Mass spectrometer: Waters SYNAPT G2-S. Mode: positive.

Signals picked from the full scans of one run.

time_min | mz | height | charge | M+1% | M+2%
0.23 | 781.154 | 6.3e2 | - | - | -
0.26 | 800.253 | 8.0e2 | - | - | -
0.28 | 835.223 | 7.6e2 | - | - | -
0.51 | 836.235 | 7.9e2 | - | - | -
0.64 | 123.044 | 1.0e3 | - | - | -
0.71 | 341.016 | 5.6e2 | - | - | -
0.73 | 255.064 | 1.6e3 | - | - | -
0.75 | 348.326 | 7.2e2 | - | - | -
0.75 | 376.356 | 5.4e2 | - | - | -
0.76 | 800.244 | 1.8e3 | - | - | -
0.76 | 802.242 | 6.9e2 | - | - | -
0.81 | 833.237 | 3.0e3 | - | - | -
0.84 | 182.128 | 8.0e2 | - | - | -
0.96 | 321.130 | 9.7e2 | - | - | -
0.98 | 365.154 | 1.1e3 | - | - | -
0.98 | 409.179 | 5.5e2 | - | - | -
1.05 | 139.914 | 1.3e3 | - | - | -
1.08 | 570.595 | 6.3e2 | - | - | -
1.11 | 153.066 | 1.3e3 | - | - | -
1.13 | 762.215 | 8.6e2 | - | - | -
1.15 | 206.981 | 8.3e2 | - | - | -
1.21 | 802.240 | 5.6e2 | - | - | -
1.30 | 781.138 | 5.8e2 | - | - | -
1.40 | 779.147 | 5.3e3 | 1 | 64 | 61
1.40 | 705.129 | 3.1e3 | 1 | 63 | 64
1.40 | 159.007 | 1.9e3 | - | - | -
1.40 | 423.196 | 1.2e3 | - | - | -
1.40 | 159.020 | 7.4e2 | - | - | -
1.45 | 836.241 | 6.1e2 | - | - | -
1.53 | 799.244 | 1.7e3 | - | - | -
1.53 | 160.901 | 7.5e2 | - | - | -
1.53 | 176.875 | 7.2e2 | - | - | -
1.65 | 256.963 | 5.8e2 | - | - | -
1.80 | 139.050 | 1.3e3 | - | - | -
1.87 | 177.101 | 1.6e3 | - | - | -
1.92 | 149.107 | 2.8e3 | - | - | -
1.92 | 366.408 | 6.1e2 | - | - | -
1.93 | 516.538 | 7.0e2 | - | - | -
1.95 | 836.233 | 9.5e2 | - | - | -
1.95 | 802.242 | 6.3e2 | - | - | -
1.95 | 460.475 | 5.7e2 | - | - | -
1.97 | 268.102 | 7.3e2 | - | - | -
1.97 | 184.062 | 6.7e2 | - | - | -
2.00 | 114.066 | 7.2e3 | - | - | -
2.00 | 152.021 | 2.0e3 | - | - | -
2.00 | 265.079 | 9.3e2 | - | - | -
2.02 | 551.629 | 9.9e2 | - | - | -
2.04 | 130.122 | 6.3e2 | - | - | -
2.07 | 160.900 | 5.9e2 | - | - | -
2.09 | 707.126 | 9.2e2 | - | - | -
2.09 | 124.024 | 6.1e2 | - | - | -
2.11 | 762.215 | 1.0e3 | - | - | -
2.12 | 613.175 | 8.2e2 | - | - | -
2.12 | 570.592 | 5.6e2 | - | - | -
2.16 | 166.072 | 1.4e3 | - | - | -
2.16 | 782.150 | 5.8e2 | - | - | -
2.20 | 781.135 | 5.6e2 | - | - | -
2.22 | 415.034 | 6.2e2 | - | - | -
2.34 | 250.022 | 1.1e3 | - | - | -
2.34 | 234.050 | 9.5e2 | - | - | -
2.36 | 835.239 | 1.1e3 | - | - | -
2.41 | 281.991 | 1.3e3 | - | - | -
2.41 | 266.018 | 1.1e3 | - | - | -
2.43 | 389.395 | 5.7e2 | - | - | -
2.47 | 124.086 | 6.1e2 | - | - | -
2.47 | 802.243 | 5.9e2 | - | - | -
2.49 | 799.244 | 1.9e3 | - | - | -
2.52 | 284.330 | 3.6e3 | - | - | -
2.57 | 165.102 | 9.1e2 | - | - | -
2.57 | 516.538 | 6.4e2 | 1 | 25 | -
2.61 | 262.023 | 6.3e2 | - | - | -
2.63 | 230.075 | 8.6e2 | - | - | -
2.63 | 246.049 | 7.6e2 | - | - | -
2.64 | 226.179 | 6.3e2 | - | - | -
2.66 | 234.962 | 2.4e3 | - | - | -
2.66 | 218.988 | 1.8e3 | - | - | -
2.66 | 800.243 | 1.4e3 | - | - | -
2.66 | 781.143 | 1.1e3 | - | - | -
2.66 | 780.147 | 1.1e3 | 1 | 74 | -
2.66 | 203.014 | 1.1e3 | - | - | -
2.66 | 399.012 | 8.3e2 | - | - | -
2.68 | 197.006 | 9.5e2 | - | - | -
2.68 | 257.029 | 8.3e2 | - | - | -
2.74 | 240.003 | 1.6e3 | - | - | -
2.76 | 224.028 | 1.8e3 | - | - | -
2.76 | 255.976 | 1.8e3 | - | - | -
2.83 | 150.090 | 5.4e2 | - | - | -
2.95 | 138.054 | 1.9e3 | - | - | -
2.95 | 780.154 | 8.1e2 | - | - | -
2.96 | 800.244 | 1.0e3 | 1 | 43 | 55
3.06 | 758.217 | 9.3e3 | 1 | 70 | 57
3.06 | 832.236 | 5.7e3 | 1 | 79 | 61
3.08 | 230.247 | 7.9e2 | 1 | 18 | -
3.20 | 269.302 | 6.0e2 | - | - | -
3.23 | 800.243 | 1.2e3 | - | - | -
3.31 | 705.129 | 7.0e2 | - | - | -
3.35 | 104.106 | 1.9e3 | - | - | -
3.36 | 687.208 | 5.5e2 | - | - | -
3.43 | 761.208 | 6.4e2 | - | - | -
3.50 | 195.112 | 7.5e2 | - | - | -
